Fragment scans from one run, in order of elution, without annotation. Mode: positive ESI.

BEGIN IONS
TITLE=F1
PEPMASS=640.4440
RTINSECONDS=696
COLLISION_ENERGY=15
640.4454 100
282.8708 17
574.5129 16
265.0869 15
164.7971 14
242.8446 13
590.2504 13
596.5877 13
456.4746 13
489.9821 12
488.8000 12
235.0770 11
603.4878 10
534.8571 10
END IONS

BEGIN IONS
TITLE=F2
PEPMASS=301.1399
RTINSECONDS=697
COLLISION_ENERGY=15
184.8891 100
175.0579 71
255.1582 51
281.3236 46
199.1232 43
241.0604 43
234.8627 41
285.3336 38
247.7438 35
END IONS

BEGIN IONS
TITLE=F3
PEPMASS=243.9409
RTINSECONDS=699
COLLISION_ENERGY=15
124.0885 100
227.0861 86
144.0832 83
183.0824 72
203.1078 72
172.1094 64
217.1471 58
136.0833 56
151.0513 55
199.0966 53
200.1487 44
195.0700 42
END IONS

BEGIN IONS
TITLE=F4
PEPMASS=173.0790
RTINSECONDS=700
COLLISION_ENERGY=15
144.0800 100
115.1087 98
146.9060 60
167.0889 60
121.0225 52
124.0860 52
132.0808 50
145.8663 46
160.0841 46
118.0647 44
158.0849 44
157.0898 42
153.9548 40
147.0811 38
END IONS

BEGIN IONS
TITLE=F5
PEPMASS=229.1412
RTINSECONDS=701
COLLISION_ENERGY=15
173.1206 100
107.0609 88
148.0863 83
160.0759 70
174.1068 50
213.1111 50
185.1077 48
146.1045 44
189.1192 43
191.1124 38
END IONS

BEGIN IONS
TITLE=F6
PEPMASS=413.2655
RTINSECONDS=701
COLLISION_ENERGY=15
153.9275 100
190.9396 61
302.1396 38
274.2498 34
348.6918 31
219.1579 25
261.0695 23
189.0188 22
354.9742 22
100.9464 19
296.1745 19
374.1513 19
END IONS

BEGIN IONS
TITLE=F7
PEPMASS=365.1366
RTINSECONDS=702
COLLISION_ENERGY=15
365.1364 100
286.2518 36
301.7723 36
259.2936 20
325.1389 17
END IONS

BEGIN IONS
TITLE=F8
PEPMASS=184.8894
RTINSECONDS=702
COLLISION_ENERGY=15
133.0758 100
142.0636 78
157.0903 62
146.0597 50
103.1335 47
139.1411 47
END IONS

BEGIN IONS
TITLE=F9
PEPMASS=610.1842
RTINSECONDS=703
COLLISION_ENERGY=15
355.0685 100
266.9988 75
221.0851 57
281.0487 44
356.0699 43
281.0559 39
282.0561 25
147.0647 22
222.0830 20
357.0670 19
136.0256 15
401.9822 14
355.8559 13
251.9680 11
END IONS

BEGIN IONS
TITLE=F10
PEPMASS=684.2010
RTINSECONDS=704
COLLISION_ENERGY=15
341.0162 100
221.0848 77
281.0527 70
429.0802 64
355.0706 41
207.0343 40
282.0576 38
400.9853 36
341.0270 32
529.7452 31
430.0859 25
480.5263 25
343.0166 23
655.7981 23
END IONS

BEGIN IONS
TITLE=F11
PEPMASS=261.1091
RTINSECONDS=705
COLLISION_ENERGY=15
175.1288 100
161.0971 84
118.0629 76
191.0028 65
222.1415 59
190.1340 57
121.0880 54
178.8811 53
122.0817 41
END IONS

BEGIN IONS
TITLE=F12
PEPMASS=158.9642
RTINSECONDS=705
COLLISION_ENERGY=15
117.0698 100
143.0768 90
109.0100 85
116.0482 77
102.0350 74
END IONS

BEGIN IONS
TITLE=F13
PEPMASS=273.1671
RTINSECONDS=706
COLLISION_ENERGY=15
273.1677 100
198.0948 19
145.0916 16
105.0734 15
132.0792 13
158.0458 11
END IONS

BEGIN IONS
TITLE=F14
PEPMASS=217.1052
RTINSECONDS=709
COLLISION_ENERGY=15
173.0933 100
186.1092 80
161.0704 41
121.0929 35
166.8987 33
END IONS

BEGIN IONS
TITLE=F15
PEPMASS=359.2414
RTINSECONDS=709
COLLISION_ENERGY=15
359.2411 100
121.0919 18
310.7799 12
286.1463 12
232.0079 10
208.2387 9
348.3429 8
237.0518 8
263.1590 8
149.0701 7
234.9901 6
325.9933 6
313.1671 5
326.0619 5
END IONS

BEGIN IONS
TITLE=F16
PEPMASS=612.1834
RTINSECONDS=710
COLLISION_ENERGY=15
266.9959 100
357.0688 89
357.0614 86
267.0016 65
208.0340 62
147.0656 60
399.7668 57
612.1776 54
355.0690 52
358.0686 52
267.9992 49
222.0890 49
409.4117 48
222.0815 42
END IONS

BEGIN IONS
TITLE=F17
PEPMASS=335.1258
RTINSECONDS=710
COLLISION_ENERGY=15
157.0568 100
201.0467 97
252.0967 72
275.1532 67
123.0978 51
307.7108 49
END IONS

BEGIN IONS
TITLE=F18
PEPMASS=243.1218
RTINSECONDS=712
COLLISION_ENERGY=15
129.0675 100
124.0861 81
168.0648 74
226.1620 72
149.1053 59
173.9494 54
110.9726 48
188.0007 46
200.1150 46
133.0607 44
179.0771 33
118.0554 30
123.0791 30
138.1005 30
END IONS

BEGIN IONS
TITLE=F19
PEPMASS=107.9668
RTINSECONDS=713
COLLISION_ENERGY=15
104.1711 100
END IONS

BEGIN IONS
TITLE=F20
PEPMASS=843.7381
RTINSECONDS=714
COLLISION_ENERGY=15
843.7410 100
450.6700 52
843.7296 41
313.1209 31
261.2376 28
601.5015 22
513.7290 21
408.1932 20
488.1509 19
694.7834 19
531.0090 18
174.0128 17
226.9524 16
437.8828 15
END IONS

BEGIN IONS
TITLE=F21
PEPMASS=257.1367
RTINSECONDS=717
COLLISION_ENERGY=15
163.1237 100
119.0578 92
136.0876 92
186.1323 67
153.0699 56
178.1735 54
162.0891 51
127.0580 46
143.0467 44
174.0676 41
146.0940 41
161.0946 38
188.1424 38
228.1528 38
END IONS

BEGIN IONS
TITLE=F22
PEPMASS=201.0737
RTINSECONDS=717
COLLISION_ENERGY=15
160.0891 100
118.0290 46
195.9919 44
189.1356 40
109.0762 40
END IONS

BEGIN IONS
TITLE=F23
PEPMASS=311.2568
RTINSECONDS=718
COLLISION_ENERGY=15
303.3605 100
235.1106 81
295.2193 51
185.8881 44
213.1382 42
END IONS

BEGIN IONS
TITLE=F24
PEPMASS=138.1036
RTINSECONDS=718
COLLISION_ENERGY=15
109.0762 100
END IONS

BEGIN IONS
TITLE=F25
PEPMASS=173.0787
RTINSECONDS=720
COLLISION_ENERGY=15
142.0790 100
104.8802 89
163.0849 82
140.0482 79
152.1618 74
144.0852 74
127.0327 71
161.0967 68
160.7983 63
165.0435 58
143.0848 52
104.8943 47
111.9318 47
146.0764 45
END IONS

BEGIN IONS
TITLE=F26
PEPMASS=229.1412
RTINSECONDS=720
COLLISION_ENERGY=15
196.8403 100
174.1292 87
229.1432 79
140.9907 62
116.0525 56
199.1206 49
163.8160 47
149.0835 42
214.1094 40
222.8407 40
229.1372 38
107.0615 36
100.0766 33
184.1143 33
END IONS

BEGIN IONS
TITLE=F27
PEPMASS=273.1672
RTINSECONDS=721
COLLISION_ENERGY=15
273.1697 100
165.1151 28
215.1242 14
176.1441 10
176.2021 10
132.0683 9
247.0225 9
END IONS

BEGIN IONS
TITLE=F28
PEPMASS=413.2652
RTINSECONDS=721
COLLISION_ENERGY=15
332.8913 100
326.9671 73
291.1534 65
307.1972 62
159.8637 59
237.0921 59
215.0625 51
236.1668 46
END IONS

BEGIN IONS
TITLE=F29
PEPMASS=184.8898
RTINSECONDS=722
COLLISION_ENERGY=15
173.0974 100
183.0679 91
END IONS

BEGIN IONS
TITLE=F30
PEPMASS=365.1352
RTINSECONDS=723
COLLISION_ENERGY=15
347.3316 100
336.9067 80
245.2684 59
335.9108 53
154.9713 52
297.7443 52
280.7192 49
350.1346 48
251.0991 47
296.9152 43
288.9493 42
245.8775 41
197.9118 41
200.7662 40
END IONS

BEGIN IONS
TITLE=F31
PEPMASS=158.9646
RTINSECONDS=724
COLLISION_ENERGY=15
145.0760 100
157.0897 90
116.0591 86
146.1250 66
118.1479 55
135.1572 52
END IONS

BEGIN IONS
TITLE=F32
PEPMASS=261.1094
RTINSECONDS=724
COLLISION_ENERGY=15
246.0533 100
174.7869 58
180.0616 53
223.1230 53
104.0610 50
202.1356 50
253.7697 42
END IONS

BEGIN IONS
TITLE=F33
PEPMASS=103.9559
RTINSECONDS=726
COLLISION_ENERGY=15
103.1387 100
END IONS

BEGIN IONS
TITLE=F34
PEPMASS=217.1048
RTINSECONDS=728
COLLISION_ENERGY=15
217.1060 100
186.1278 64
108.0706 41
134.0702 39
142.8835 39
174.0992 33
179.1326 33
175.0321 29
133.0757 27
128.0651 26
END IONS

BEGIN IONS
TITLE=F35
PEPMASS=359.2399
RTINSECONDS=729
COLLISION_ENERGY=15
359.2358 100
184.8402 17
301.1025 12
150.8954 12
179.0740 10
237.1167 10
335.7741 8
END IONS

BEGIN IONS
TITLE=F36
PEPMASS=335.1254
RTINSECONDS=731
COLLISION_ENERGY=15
118.9193 100
299.2105 92
315.3328 88
294.8008 78
132.8944 66
188.8434 65
243.1438 65
113.9371 63
148.1133 63
178.0164 63
194.1009 63
190.9397 57
273.0201 57
303.1121 57
END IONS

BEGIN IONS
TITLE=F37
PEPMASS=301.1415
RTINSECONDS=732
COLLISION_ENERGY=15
217.1235 100
221.9858 100
173.0795 83
185.0723 80
138.1016 69
262.1212 57
260.1627 46
152.9181 43
END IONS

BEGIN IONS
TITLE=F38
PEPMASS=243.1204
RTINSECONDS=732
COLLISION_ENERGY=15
148.0861 100
186.0985 94
156.0833 88
243.1200 73
126.0796 52
142.0665 48
122.0853 45
185.0663 45
205.1093 45
END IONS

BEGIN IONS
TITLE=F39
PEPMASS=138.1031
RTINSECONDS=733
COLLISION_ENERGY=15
138.1005 100
END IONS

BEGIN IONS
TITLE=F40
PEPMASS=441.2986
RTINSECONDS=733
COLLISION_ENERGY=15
314.4137 100
411.7451 90
441.2983 83
372.1632 79
292.6756 66
316.4204 48
END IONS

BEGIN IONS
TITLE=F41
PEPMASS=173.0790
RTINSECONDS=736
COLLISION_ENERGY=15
145.0863 100
167.9870 91
145.0914 70
171.1873 67
104.8837 61
144.9135 61
146.0628 61
133.0527 58
158.0956 52
144.0826 49
117.0577 46
100.9907 42
END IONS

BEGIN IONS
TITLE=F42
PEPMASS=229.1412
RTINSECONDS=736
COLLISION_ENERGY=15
111.9981 100
198.1261 97
189.1171 82
144.9340 69
229.1426 59
188.0860 48
END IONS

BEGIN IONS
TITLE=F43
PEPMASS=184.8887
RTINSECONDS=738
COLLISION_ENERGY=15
115.0553 100
147.0955 98
172.0962 71
147.0770 43
148.0882 40
END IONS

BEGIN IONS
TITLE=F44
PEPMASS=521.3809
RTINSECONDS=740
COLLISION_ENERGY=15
521.3781 100
521.3878 60
299.1031 48
184.8887 38
349.2359 36
385.8977 23
489.7358 22
327.2533 19
356.2865 19
336.7235 16
506.9881 15
281.8116 14
325.2794 14
469.8554 14
END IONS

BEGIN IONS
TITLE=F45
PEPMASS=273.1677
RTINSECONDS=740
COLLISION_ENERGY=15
273.1648 100
176.1828 90
161.0868 89
179.9146 86
116.0502 79
256.1754 79
211.7663 72
147.0814 66
134.1030 59
208.1120 52
245.8381 52
180.0832 48
END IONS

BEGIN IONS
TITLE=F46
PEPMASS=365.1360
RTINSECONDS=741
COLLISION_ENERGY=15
365.1326 100
234.9164 79
303.6823 42
269.0952 39
326.9681 39
END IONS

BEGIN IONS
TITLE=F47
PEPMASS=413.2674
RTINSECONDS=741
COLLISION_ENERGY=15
371.1654 100
413.2721 44
358.2513 41
376.4336 41
367.2080 37
290.2499 35
116.0314 35
281.1664 32
152.1556 31
189.0178 31
228.1458 28
326.8659 26
112.9572 22
195.0007 22
END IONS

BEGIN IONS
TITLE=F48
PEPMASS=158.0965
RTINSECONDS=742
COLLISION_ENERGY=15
158.0989 100
116.0950 38
123.9017 35
123.9211 33
150.9982 32
129.9297 29
143.0745 27
120.0450 24
155.8295 24
127.9082 23
115.9573 21
133.0340 20
118.9019 18
136.0450 18
END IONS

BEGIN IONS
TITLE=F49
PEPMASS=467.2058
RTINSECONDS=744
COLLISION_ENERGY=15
467.2033 100
355.0826 33
198.9661 26
356.0848 24
312.0925 20
187.0726 18
244.9630 14
184.8850 13
223.1303 13
242.9556 13
372.1632 13
355.0689 12
311.0908 11
129.9887 10
END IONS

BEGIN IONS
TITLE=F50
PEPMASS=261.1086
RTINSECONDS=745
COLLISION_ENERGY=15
211.1090 100
158.0592 87
148.1163 70
176.1447 67
223.0318 67
214.1610 50
218.1933 47
END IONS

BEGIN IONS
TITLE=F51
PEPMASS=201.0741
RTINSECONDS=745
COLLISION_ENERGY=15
144.0817 100
146.0912 88
106.0549 76
122.0712 75
130.0657 64
187.0862 64
162.1078 56
174.0950 56
END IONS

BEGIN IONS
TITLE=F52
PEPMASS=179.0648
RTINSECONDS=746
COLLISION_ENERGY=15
136.0241 100
121.0794 76
136.1132 51
136.0193 49
166.9862 49
140.1279 49
163.1237 46
117.0586 42
137.0246 42
107.0601 37
165.1027 37
END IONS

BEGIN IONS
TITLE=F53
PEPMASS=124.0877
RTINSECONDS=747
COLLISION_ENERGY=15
124.0889 100
111.9843 46
102.0245 34
106.9892 29
112.0583 24
107.0632 21
111.9330 17
END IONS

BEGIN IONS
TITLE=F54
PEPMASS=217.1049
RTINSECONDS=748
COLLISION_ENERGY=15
128.0606 100
138.8199 67
176.1035 42
144.0800 39
176.1433 33
146.0941 32
203.1410 32
115.0564 31
175.1078 30
119.8431 26
140.0671 24
END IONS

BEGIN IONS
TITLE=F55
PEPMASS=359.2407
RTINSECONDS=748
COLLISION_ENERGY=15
359.2398 100
306.0912 11
321.1772 8
304.0829 8
349.0245 7
338.7910 7
300.6723 4
349.3452 4
END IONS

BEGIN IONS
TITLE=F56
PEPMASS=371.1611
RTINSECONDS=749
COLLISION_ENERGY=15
371.1601 100
238.1080 59
298.0876 43
334.2805 39
368.8321 31
287.6888 30
333.2185 27
358.4371 27
211.0868 26
242.8492 26
END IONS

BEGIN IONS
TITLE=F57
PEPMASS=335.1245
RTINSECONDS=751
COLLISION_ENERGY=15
225.2780 100
311.8072 93
252.0884 76
284.6880 76
106.1268 73
322.8558 71
303.3405 67
184.8903 66
277.1967 64
335.1293 52
129.0547 45
239.1408 43
247.7520 36
120.0429 33
END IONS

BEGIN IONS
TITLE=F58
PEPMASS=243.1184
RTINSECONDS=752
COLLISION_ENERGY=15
239.1761 100
202.0969 97
226.1069 93
243.1195 90
202.1247 86
203.1295 83
203.7827 79
165.1951 76
204.1127 72
200.1427 69
182.0933 66
188.1439 66
187.1224 52
160.1215 48
END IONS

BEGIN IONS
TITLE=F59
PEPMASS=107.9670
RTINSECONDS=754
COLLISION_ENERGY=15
108.0801 100
END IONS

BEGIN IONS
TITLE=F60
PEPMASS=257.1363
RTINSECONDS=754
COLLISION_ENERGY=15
180.0977 100
214.0822 97
159.0930 79
158.0968 69
199.0822 66
148.0858 62
141.0727 59
159.1050 52
201.1360 52
END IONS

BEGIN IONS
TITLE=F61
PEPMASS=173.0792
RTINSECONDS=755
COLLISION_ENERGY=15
113.0013 100
145.0770 69
136.0611 64
117.1201 50
123.8801 47
135.1539 45
132.9322 44
160.0800 44
139.9519 42
124.8554 38
139.9391 36
136.0676 34
121.9203 31
133.0859 31
END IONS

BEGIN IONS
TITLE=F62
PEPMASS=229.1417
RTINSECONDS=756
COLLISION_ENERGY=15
189.1404 100
189.0929 89
171.1560 70
214.1525 68
183.0944 65
229.1426 59
149.0701 54
109.0784 53
123.0560 51
144.0827 46
214.0695 43
136.8517 41
175.1279 41
198.2117 38
END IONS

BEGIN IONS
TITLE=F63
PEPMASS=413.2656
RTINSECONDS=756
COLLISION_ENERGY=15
361.9631 100
371.1653 69
413.2633 69
372.1670 63
336.3343 44
350.1483 42
351.2247 42
371.2486 42
397.0098 42
202.0501 35
272.1978 35
373.1713 34
165.1122 32
270.8993 31
END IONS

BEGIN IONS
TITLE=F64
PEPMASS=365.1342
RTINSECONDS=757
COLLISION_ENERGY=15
365.1385 100
323.1180 33
264.1032 24
331.0317 23
158.0270 22
135.0013 20
231.1327 20
350.1386 15
END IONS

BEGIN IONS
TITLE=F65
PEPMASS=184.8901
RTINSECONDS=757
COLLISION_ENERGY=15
170.0806 100
133.0632 51
155.0706 25
END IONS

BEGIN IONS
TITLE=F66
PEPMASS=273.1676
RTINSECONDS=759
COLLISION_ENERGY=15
273.1674 100
213.2714 47
243.1949 39
149.1342 37
229.9484 37
121.8315 36
153.1397 35
157.1637 32
221.0641 32
221.8440 30
249.0097 28
175.2055 26
198.2071 25
213.1209 24
END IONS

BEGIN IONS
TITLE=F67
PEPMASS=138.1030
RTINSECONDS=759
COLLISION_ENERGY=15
138.0991 100
122.0615 94
104.9974 88
121.0904 75
125.1647 59
END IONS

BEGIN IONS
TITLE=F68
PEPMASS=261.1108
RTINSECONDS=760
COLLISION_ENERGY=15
218.1901 100
119.0619 98
144.0260 80
177.1258 65
233.1061 63
108.0788 55
147.8558 54
123.1171 53
172.2098 49
220.1723 45
147.0942 43
205.0842 37
179.1034 29
END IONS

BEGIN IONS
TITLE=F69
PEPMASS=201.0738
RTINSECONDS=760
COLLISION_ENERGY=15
107.0728 100
161.1071 38
148.0647 33
147.0671 29
175.0290 22
END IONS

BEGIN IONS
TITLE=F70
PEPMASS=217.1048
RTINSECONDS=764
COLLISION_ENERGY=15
162.1094 100
128.0633 87
115.0561 68
217.1039 52
174.1092 46
201.1100 38
182.0990 33
143.0735 29
145.0786 28
189.8224 26
158.0702 25
135.1550 23
184.1666 23
159.0644 22
END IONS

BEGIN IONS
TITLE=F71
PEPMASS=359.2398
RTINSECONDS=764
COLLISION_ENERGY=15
359.2416 100
284.3416 9
224.0271 9
171.9064 7
184.8873 7
171.8766 6
191.8255 6
291.8904 6
205.1844 5
227.0247 5
240.2685 5
313.1516 4
185.1174 3
188.0323 3
END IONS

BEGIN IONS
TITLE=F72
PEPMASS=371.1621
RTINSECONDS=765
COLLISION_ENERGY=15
267.0881 100
301.6747 93
255.1193 89
309.3187 85
360.9114 85
170.0701 63
200.1443 59
184.8920 56
END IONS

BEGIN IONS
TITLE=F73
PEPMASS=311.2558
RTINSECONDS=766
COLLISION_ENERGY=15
184.8898 100
213.1063 51
148.0845 44
252.9810 33
216.1362 31
122.0941 29
235.0971 29
295.2199 27
END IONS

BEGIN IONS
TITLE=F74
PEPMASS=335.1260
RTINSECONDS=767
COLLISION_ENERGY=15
230.1295 100
188.0017 89
313.2015 84
317.7847 67
329.8693 67
122.1076 61
230.2865 61
270.9915 58
104.9540 56
199.8059 56
265.2921 56
196.1295 51
208.8383 51
318.8120 51
END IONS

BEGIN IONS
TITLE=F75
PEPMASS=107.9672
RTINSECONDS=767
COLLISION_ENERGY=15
102.2133 100
END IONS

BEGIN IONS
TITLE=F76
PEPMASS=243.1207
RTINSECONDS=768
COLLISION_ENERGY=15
188.1080 100
176.0927 80
124.0870 68
124.9395 59
160.0994 59
203.1358 57
135.0923 55
239.2506 52
186.1308 45
170.0982 41
173.0982 34
END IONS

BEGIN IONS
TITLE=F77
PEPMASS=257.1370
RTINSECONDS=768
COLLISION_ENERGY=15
187.1265 100
162.1006 95
190.1098 95
200.1457 80
END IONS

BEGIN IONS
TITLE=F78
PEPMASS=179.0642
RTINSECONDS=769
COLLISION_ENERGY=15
136.0202 100
179.0640 85
165.0408 81
135.0106 75
149.1096 63
163.0608 56
134.0609 44
152.0603 44
121.0928 42
109.0115 40
140.9756 40
128.0712 36
138.0208 35
137.0210 29
END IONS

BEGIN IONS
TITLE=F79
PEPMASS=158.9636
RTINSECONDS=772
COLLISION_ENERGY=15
121.0756 100
120.8847 71
134.0999 69
140.0504 65
128.0514 43
121.0896 41
133.0807 41
END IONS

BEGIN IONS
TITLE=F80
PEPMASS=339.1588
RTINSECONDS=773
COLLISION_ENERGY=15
198.9994 100
301.0785 90
321.3249 70
END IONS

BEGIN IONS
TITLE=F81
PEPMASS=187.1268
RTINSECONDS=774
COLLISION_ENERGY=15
111.1034 100
130.0651 85
132.0675 82
172.0751 82
121.1050 62
174.1028 50
156.0843 44
END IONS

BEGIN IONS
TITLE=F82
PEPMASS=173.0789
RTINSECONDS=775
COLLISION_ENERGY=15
130.0641 100
117.0612 93
113.0149 82
131.0734 80
167.0352 67
142.8341 56
150.0672 56
115.0563 53
107.0728 47
161.0951 44
147.1041 42
168.8134 42
112.8517 38
112.9144 38
END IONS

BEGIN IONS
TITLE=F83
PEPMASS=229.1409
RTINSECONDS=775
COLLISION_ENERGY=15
229.1411 100
147.0924 73
174.1109 73
149.0917 67
150.0865 67
188.1152 67
213.1112 61
176.0936 54
147.0532 52
208.8542 48
141.0674 44
190.1043 42
186.1562 33
213.1017 33
END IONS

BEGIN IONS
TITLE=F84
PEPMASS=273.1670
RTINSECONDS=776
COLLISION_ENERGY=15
180.0838 100
273.1652 98
181.0861 80
189.1527 65
147.0358 55
124.0959 43
109.0762 41
190.1523 35
240.9610 31
256.1067 29
END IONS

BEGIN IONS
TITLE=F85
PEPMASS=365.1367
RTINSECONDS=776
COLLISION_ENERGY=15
365.1350 100
301.2072 83
334.3047 83
239.0310 62
331.8610 60
198.8693 50
159.1027 33
END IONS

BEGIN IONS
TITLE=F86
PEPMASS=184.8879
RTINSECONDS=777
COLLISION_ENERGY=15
168.0593 100
149.2637 56
END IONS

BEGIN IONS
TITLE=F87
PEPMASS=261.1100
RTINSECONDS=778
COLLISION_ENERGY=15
188.1316 100
247.9204 98
156.0886 95
123.9619 90
144.0592 90
208.8715 80
154.8356 77
158.0638 73
234.2338 73
136.0775 65
246.0389 65
161.0931 60
247.1338 60
220.9668 58
END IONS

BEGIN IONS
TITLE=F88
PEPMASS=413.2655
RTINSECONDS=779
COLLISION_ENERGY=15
349.7531 100
262.7924 57
377.7630 54
362.8326 51
357.2054 43
352.3562 41
371.1602 38
202.8681 36
231.0991 36
413.2633 36
371.1518 34
371.1955 31
373.1628 31
390.4124 31
END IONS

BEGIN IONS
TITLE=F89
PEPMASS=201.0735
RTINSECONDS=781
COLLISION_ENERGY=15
119.0250 100
170.9902 59
118.0649 53
149.0861 43
104.0486 39
162.1002 33
188.1129 33
186.0995 31
175.1259 29
176.1194 29
END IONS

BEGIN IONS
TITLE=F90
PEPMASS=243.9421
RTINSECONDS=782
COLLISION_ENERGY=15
230.1937 100
157.0500 78
107.0721 57
107.0899 57
137.0790 50
186.0875 38
134.0711 37
172.1145 33
175.1015 33
160.1091 32
183.0412 25
188.1264 25
197.1398 25
END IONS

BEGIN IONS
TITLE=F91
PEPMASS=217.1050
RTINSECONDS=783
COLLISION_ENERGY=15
202.0813 100
121.0688 61
174.8672 47
124.0982 35
176.1325 34
133.8389 32
153.1132 30
135.0567 27
208.8550 26
128.1366 24
176.9674 22
END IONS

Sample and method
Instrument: Waters SYNAPT G2-S
